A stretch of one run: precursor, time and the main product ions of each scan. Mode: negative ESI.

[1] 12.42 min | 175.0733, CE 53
88.041 = 100 | 145.063 = 61 | 91.991 = 24 | 114.174 = 23 | 126.663 = 21 | 97.182 = 21 | 137.803 = 20 | 89.383 = 19 | 76.268 = 19

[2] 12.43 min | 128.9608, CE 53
84.944 = 100 | 91.995 = 25 | 77.740 = 24 | 92.324 = 22 | 59.494 = 21 | 76.348 = 21 | 63.259 = 20

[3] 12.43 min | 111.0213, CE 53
78.959 = 100 | 91.992 = 8 | 111.021 = 7 | 52.837 = 6 | 69.325 = 5

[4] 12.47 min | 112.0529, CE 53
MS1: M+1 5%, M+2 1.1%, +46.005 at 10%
112.053 = 100 | 91.991 = 5 | 98.833 = 2 | 77.138 = 2 | 54.489 = 2

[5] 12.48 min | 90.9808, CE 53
57.577 = 100 | 62.980 = 89

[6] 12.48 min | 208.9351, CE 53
91.991 = 100 | 161.413 = 78 | 62.609 = 73 | 118.487 = 73 | 64.652 = 65

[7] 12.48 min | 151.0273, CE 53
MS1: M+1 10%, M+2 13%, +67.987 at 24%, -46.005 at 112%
108.021 = 100 | 151.028 = 85 | 131.375 = 71 | 81.790 = 62 | 65.697 = 59 | 64.036 = 54 | 64.793 = 52 | 60.566 = 49

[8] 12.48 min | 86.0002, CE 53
56.594 = 100 | 77.429 = 99 | 73.294 = 92 | 54.162 = 82 | 53.896 = 80 | 52.951 = 75

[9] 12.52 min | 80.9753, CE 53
60.502 = 100

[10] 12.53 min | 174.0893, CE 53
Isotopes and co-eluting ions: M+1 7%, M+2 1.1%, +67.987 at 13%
131.084 = 100 | 61.988 = 4 | 83.062 = 2 | 155.948 = 2 | 91.993 = 1

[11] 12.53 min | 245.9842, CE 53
61.988 = 100 | 91.993 = 3 | 116.007 = 3 | 117.874 = 2

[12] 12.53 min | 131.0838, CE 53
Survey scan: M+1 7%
131.084 = 100 | 57.984 = 21 | 99.033 = 21 | 54.030 = 18

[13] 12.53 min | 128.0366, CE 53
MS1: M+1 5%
128.037 = 100 | 81.520 = 33 | 59.410 = 27

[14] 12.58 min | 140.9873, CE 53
91.991 = 100 | 107.492 = 38 | 82.914 = 34 | 57.172 = 28 | 50.471 = 28

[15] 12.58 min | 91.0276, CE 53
60.787 = 100 | 79.239 = 97 | 55.801 = 94 | 56.082 = 94 | 55.798 = 93 | 54.586 = 93 | 56.184 = 91

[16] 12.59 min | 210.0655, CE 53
131.084 = 100 | 91.993 = 57 | 174.089 = 24 | 110.067 = 23 | 149.991 = 22 | 117.924 = 19

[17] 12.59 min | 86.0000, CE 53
86.000 = 100 | 73.422 = 17 | 65.777 = 14 | 54.526 = 11

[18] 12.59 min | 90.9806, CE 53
55.911 = 100 | 57.137 = 96 | 56.819 = 96

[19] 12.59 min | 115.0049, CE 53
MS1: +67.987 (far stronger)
99.969 = 100 | 87.880 = 99 | 59.908 = 99 | 86.515 = 94 | 102.524 = 90 | 63.098 = 84 | 70.342 = 84 | 74.625 = 83 | 73.764 = 70

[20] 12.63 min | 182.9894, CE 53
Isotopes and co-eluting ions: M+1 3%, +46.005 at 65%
68.996 = 100 | 112.987 = 25

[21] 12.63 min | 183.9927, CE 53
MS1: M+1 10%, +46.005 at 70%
68.996 = 100 | 69.999 = 41 | 113.990 = 26 | 112.987 = 12 | 91.989 = 11 | 91.994 = 9 | 53.929 = 8 | 52.952 = 8

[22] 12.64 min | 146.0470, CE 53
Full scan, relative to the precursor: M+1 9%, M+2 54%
102.057 = 100 | 135.525 = 70 | 61.988 = 69 | 103.053 = 69 | 105.579 = 62 | 63.348 = 60 | 59.662 = 56 | 60.142 = 56

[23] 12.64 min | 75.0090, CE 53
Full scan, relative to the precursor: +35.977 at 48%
75.009 = 100 | 54.498 = 10 | 50.093 = 8

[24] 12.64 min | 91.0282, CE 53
61.213 = 100 | 58.208 = 94 | 67.247 = 85

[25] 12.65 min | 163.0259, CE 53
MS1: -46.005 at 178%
91.989 = 100 | 99.826 = 73 | 68.979 = 70 | 129.448 = 70 | 102.772 = 70 | 91.994 = 62 | 92.545 = 61 | 92.557 = 58 | 54.591 = 52

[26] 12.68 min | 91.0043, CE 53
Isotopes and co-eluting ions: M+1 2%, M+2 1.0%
68.857 = 100 | 52.928 = 97

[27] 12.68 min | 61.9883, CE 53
61.988 = 100

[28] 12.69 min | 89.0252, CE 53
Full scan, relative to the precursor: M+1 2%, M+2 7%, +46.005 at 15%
89.025 = 100 | 71.014 = 3 | 87.010 = 2 | 51.755 = 2

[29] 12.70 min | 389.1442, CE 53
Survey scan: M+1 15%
78.959 = 100 | 140.013 = 8 | 214.049 = 6 | 372.959 = 3 | 146.835 = 3 | 74.994 = 3

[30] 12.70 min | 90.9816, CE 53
73.121 = 100 | 54.617 = 78 | 61.493 = 75

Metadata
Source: Mus musculus
MS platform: Thermo Q Exactive Orbitrap
Treatment: intracerebroventricular leptin
Time: 4 h after injection
Material: duodenum intestinal content
Dose: 3 µg per mouse
Sample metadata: chromatography: HILIC; Merck SeQuant ZIC-HILIC (150 x 2.1 mm, 5 µm); treatment group: Leptin
Study: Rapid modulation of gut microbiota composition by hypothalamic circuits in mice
